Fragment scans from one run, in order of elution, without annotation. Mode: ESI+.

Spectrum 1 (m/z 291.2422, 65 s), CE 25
strong (>30%): 291.242
weak (<5%): 116.053 229.235 273.187 274.216

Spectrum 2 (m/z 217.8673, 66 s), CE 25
strong (>30%): 85.029 88.076 106.086 153.937 156.073 174.084 200.200 201.112
medium (5-30%): 155.070 159.065

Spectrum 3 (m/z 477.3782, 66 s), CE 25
strong (>30%): 102.128

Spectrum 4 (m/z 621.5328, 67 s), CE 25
strong (>30%): 621.534
weak (<5%): 184.073

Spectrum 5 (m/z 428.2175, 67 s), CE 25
strong (>30%): 116.053 172.115
medium (5-30%): 385.165

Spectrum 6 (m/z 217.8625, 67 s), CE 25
strong (>30%): 80.948 85.029 88.076 106.086 135.926 153.936 156.074 159.065 174.084 200.200 201.112 214.790

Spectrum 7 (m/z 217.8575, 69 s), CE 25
strong (>30%): 80.948 85.029 88.076 106.086 135.927 153.937 156.074 159.065 174.083 200.201 201.075 201.111
medium (5-30%): 112.047

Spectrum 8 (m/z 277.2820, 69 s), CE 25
strong (>30%): 277.282
weak (<5%): 81.070 93.070 95.086 121.101 135.117 149.023 179.143 259.205 259.272

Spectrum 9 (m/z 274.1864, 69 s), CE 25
strong (>30%): 88.076 106.087 256.263

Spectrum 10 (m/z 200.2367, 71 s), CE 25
strong (>30%): 200.237
weak (<5%): 85.101

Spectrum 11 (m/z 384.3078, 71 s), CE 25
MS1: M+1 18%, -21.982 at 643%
strong (>30%): 384.307

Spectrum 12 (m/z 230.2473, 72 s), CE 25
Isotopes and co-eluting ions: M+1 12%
strong (>30%): 230.247
weak (<5%): 212.237

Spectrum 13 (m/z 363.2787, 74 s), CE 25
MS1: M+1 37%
strong (>30%): 363.279
medium (5-30%): 186.127
weak (<5%): 90.977 91.055 96.922 158.964 164.920 257.266 294.878 301.292

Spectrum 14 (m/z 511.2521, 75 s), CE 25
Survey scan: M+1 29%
strong (>30%): 511.252
medium (5-30%): 359.144 419.222
weak (<5%): 80.948 90.977 185.084 201.060 225.138 226.056 226.146 284.121 285.129 317.097 318.105 319.114 344.120 451.194 461.267

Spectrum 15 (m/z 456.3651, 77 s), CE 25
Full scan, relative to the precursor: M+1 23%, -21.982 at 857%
strong (>30%): 456.365
weak (<5%): 90.977 184.073 438.335 439.370

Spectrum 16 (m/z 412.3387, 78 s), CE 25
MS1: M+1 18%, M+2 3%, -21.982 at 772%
strong (>30%): 412.339

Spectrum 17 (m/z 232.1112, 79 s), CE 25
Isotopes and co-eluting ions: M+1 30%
strong (>30%): 232.112
weak (<5%): 96.922 173.081 190.126

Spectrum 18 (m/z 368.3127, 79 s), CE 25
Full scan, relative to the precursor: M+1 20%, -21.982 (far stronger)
strong (>30%): 368.313

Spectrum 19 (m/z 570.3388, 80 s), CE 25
strong (>30%): 184.073
medium (5-30%): 185.077
weak (<5%): 86.097 89.060 104.107 124.999 133.086 186.078 239.091 385.273

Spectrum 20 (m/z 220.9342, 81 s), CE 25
strong (>30%): 90.977
weak (<5%): 81.070 95.086 109.101 121.101 147.117 161.096 161.132 165.054 175.148 203.106 203.143 203.179

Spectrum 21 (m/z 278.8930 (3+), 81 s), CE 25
strong (>30%): 80.948 95.086 149.023 261.221
medium (5-30%): 81.070 90.977 107.086 109.101 121.101 123.117 127.112 135.117 137.132 141.127 147.117 153.127 243.210 262.224

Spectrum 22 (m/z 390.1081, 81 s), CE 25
strong (>30%): 284.294 328.320
medium (5-30%): 372.346 390.108

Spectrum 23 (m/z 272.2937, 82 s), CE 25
strong (>30%): 254.247 272.294
weak (<5%): 85.102 88.076 90.977 91.055 100.076 212.164 224.237 236.237 237.184

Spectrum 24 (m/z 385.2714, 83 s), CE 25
strong (>30%): 385.269
medium (5-30%): 79.055 81.070 91.055 93.070 95.086 105.070 107.086 119.086 131.086 133.102
weak (<5%): 85.029 88.112 109.101 117.070 121.101 135.116 145.101

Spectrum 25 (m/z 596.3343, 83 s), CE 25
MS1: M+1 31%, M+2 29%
strong (>30%): 184.073
weak (<5%): 86.097 125.000 596.334

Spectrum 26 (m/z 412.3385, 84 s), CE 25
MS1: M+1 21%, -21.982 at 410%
strong (>30%): 412.339
weak (<5%): 184.073 371.161

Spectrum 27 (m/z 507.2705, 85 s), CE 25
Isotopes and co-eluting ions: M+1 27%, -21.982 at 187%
strong (>30%): 507.271
weak (<5%): 90.977 104.107 146.981 184.073 220.934 288.922 335.117 367.106 461.222

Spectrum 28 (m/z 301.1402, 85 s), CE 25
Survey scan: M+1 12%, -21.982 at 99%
strong (>30%): 301.140
weak (<5%): 259.191

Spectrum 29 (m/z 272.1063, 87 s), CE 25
strong (>30%): 272.106
medium (5-30%): 254.247
weak (<5%): 85.102 90.977

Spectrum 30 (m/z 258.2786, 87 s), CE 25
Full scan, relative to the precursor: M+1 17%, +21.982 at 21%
strong (>30%): 258.279
weak (<5%): 240.268

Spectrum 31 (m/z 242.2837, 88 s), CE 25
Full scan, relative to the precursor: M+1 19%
strong (>30%): 242.284
weak (<5%): 88.076 106.951 123.080 159.969 201.204

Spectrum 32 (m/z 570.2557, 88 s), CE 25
strong (>30%): 104.107 184.073 509.203 570.255
medium (5-30%): 105.111 167.979 185.077 186.078 552.336
weak (<5%): 86.097 106.112 124.938 125.000 185.990 527.214

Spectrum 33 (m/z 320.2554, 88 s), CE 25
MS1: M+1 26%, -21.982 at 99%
strong (>30%): 320.256
weak (<5%): 272.285

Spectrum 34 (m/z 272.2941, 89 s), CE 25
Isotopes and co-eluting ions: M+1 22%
strong (>30%): 272.294
weak (<5%): 85.102 90.977 213.974 254.248

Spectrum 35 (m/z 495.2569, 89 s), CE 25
strong (>30%): 104.107 184.073
medium (5-30%): 105.111 166.068 185.077 227.063 269.110 328.180 477.316 495.254
weak (<5%): 86.097 87.100 124.999 211.135 258.110 285.126 286.133 312.261

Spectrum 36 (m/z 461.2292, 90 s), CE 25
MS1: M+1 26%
strong (>30%): 461.228
medium (5-30%): 324.892
weak (<5%): 80.948 90.977 119.085 154.877 358.826 359.167 377.251 443.364

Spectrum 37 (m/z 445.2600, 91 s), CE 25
strong (>30%): 445.255
medium (5-30%): 301.140 333.130
weak (<5%): 167.104 171.005 185.115 189.016

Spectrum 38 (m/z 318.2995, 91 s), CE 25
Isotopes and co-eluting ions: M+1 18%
strong (>30%): 318.299
medium (5-30%): 270.278
weak (<5%): 122.081 256.263 300.289

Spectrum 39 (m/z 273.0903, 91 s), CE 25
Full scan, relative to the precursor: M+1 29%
strong (>30%): 273.089
weak (<5%): 90.977

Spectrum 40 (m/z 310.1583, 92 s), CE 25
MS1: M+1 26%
strong (>30%): 310.158
weak (<5%): 310.310

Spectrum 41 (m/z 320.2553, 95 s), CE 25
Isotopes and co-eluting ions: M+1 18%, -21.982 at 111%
strong (>30%): 320.255
weak (<5%): 264.049

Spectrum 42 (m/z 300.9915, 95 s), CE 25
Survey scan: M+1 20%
strong (>30%): 283.282 300.991
weak (<5%): 100.076 164.921 165.978 213.994 236.921

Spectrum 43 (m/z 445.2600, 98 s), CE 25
strong (>30%): 445.255
medium (5-30%): 301.141 333.130
weak (<5%): 90.977 146.981 167.104 171.005 185.115 189.015 200.200

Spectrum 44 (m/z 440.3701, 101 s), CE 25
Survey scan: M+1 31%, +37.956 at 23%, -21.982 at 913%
strong (>30%): 440.370
weak (<5%): 231.185

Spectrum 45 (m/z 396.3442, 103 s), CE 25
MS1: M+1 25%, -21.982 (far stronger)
strong (>30%): 396.344

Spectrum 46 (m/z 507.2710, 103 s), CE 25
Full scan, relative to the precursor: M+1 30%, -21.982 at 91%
strong (>30%): 507.271
weak (<5%): 359.182

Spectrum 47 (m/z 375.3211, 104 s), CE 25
strong (>30%): 313.329
medium (5-30%): 312.326 357.355

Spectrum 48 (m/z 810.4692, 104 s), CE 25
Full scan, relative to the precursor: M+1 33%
strong (>30%): 184.073
medium (5-30%): 810.468
weak (<5%): 86.097 104.107 213.784

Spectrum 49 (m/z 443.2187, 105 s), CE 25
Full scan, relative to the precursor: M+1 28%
strong (>30%): 443.225
medium (5-30%): 90.977 158.964 301.141 356.209
weak (<5%): 80.948 105.033 189.015 202.037 214.271 216.897 220.933 238.907 260.889 331.114 397.194 402.211 407.231

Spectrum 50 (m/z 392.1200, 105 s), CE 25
strong (>30%): 225.138 226.146
medium (5-30%): 80.948 90.977 149.023 241.078 242.082 243.075 282.905
weak (<5%): 150.026 211.121 215.064 220.933 256.904 300.914 324.892 350.071 363.973

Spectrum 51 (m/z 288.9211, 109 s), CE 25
strong (>30%): 90.977 220.934
weak (<5%): 261.960 288.921

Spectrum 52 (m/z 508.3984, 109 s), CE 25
strong (>30%): 102.128 104.107 184.073
medium (5-30%): 490.328

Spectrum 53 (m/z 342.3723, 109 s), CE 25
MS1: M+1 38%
strong (>30%): 342.372
medium (5-30%): 85.029
weak (<5%): 86.032 282.278 301.140

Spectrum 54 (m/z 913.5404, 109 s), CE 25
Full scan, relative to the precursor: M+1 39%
strong (>30%): 507.271
medium (5-30%): 429.260
weak (<5%): 104.107 845.394

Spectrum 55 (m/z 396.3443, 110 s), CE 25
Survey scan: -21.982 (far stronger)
strong (>30%): 396.344

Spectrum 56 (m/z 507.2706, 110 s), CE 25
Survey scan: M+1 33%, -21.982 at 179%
strong (>30%): 507.271

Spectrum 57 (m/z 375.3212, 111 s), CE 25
strong (>30%): 313.329
medium (5-30%): 312.325 357.356

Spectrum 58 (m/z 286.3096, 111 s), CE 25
strong (>30%): 286.310
weak (<5%): 141.127 251.200 268.299 269.211

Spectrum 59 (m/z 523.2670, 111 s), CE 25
strong (>30%): 184.073
medium (5-30%): 185.077
weak (<5%): 86.097 104.107 505.347

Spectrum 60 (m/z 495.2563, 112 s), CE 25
strong (>30%): 227.063
medium (5-30%): 88.112 184.073 211.135 269.110
weak (<5%): 85.101 89.060 89.108 89.116 95.086 104.107 133.086 169.089 194.083 439.202 495.257

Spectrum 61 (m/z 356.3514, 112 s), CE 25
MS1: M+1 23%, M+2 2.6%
strong (>30%): 356.351
weak (<5%): 338.341

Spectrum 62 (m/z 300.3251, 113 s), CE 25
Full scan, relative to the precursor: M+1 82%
strong (>30%): 300.325
medium (5-30%): 282.279 283.282
weak (<5%): 95.086 133.064 214.005 216.950 234.961 252.268 264.268 265.215 270.279 282.313

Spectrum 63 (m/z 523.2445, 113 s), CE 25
strong (>30%): 104.107 184.073 523.243
medium (5-30%): 105.110 185.077 505.347
weak (<5%): 86.097 125.000 340.292

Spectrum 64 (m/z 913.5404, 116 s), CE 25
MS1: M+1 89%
strong (>30%): 429.260 507.271
medium (5-30%): 104.107
weak (<5%): 301.141 845.392

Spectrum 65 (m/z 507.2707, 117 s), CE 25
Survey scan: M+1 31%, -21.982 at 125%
strong (>30%): 507.271
weak (<5%): 359.181

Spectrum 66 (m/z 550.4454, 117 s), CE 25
strong (>30%): 184.073
medium (5-30%): 550.447
weak (<5%): 86.097 256.263

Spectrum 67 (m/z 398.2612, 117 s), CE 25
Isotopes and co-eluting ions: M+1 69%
strong (>30%): 231.185 269.110 398.261
medium (5-30%): 85.029 116.053 166.068 172.115 227.064 235.123 269.077
weak (<5%): 80.948 90.977 119.061 175.123 256.263 262.920 356.217 365.277

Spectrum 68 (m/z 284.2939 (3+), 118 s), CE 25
strong (>30%): 284.294
weak (<5%): 81.070 83.086 95.086 97.101 109.101 111.117 123.117 174.131 214.214 239.148 254.284 266.183 266.284 267.196

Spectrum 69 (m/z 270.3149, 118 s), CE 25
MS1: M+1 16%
strong (>30%): 270.315
weak (<5%): 252.204

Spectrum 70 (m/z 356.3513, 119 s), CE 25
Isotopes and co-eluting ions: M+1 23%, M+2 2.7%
strong (>30%): 356.351
weak (<5%): 338.340

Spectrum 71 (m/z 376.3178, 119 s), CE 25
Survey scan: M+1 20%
strong (>30%): 376.318
weak (<5%): 90.977

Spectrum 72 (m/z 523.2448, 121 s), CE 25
strong (>30%): 104.107 184.073
medium (5-30%): 105.111 185.076 505.347
weak (<5%): 86.097 87.100 258.110 259.112 340.293 523.251

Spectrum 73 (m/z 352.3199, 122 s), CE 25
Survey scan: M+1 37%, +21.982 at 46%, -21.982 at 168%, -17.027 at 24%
strong (>30%): 95.086 335.294
medium (5-30%): 81.070 83.086 97.101 109.101 123.117 137.132 141.127 151.148 299.273 317.284
weak (<5%): 121.101 127.112 149.132 161.132 179.143 307.299

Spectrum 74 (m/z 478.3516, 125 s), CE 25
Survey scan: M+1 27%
strong (>30%): 80.948 86.097 90.977 133.086 184.072 194.935 220.935 262.922 272.813 282.905 288.921 419.256 435.239 437.198
medium (5-30%): 89.060 98.960 104.107 146.934

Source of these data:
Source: Homo sapiens
Acquired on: ABI Sciex 6600 TripleTOF
Material: Cultured cells
Strain: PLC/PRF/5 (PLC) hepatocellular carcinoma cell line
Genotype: wild type
Run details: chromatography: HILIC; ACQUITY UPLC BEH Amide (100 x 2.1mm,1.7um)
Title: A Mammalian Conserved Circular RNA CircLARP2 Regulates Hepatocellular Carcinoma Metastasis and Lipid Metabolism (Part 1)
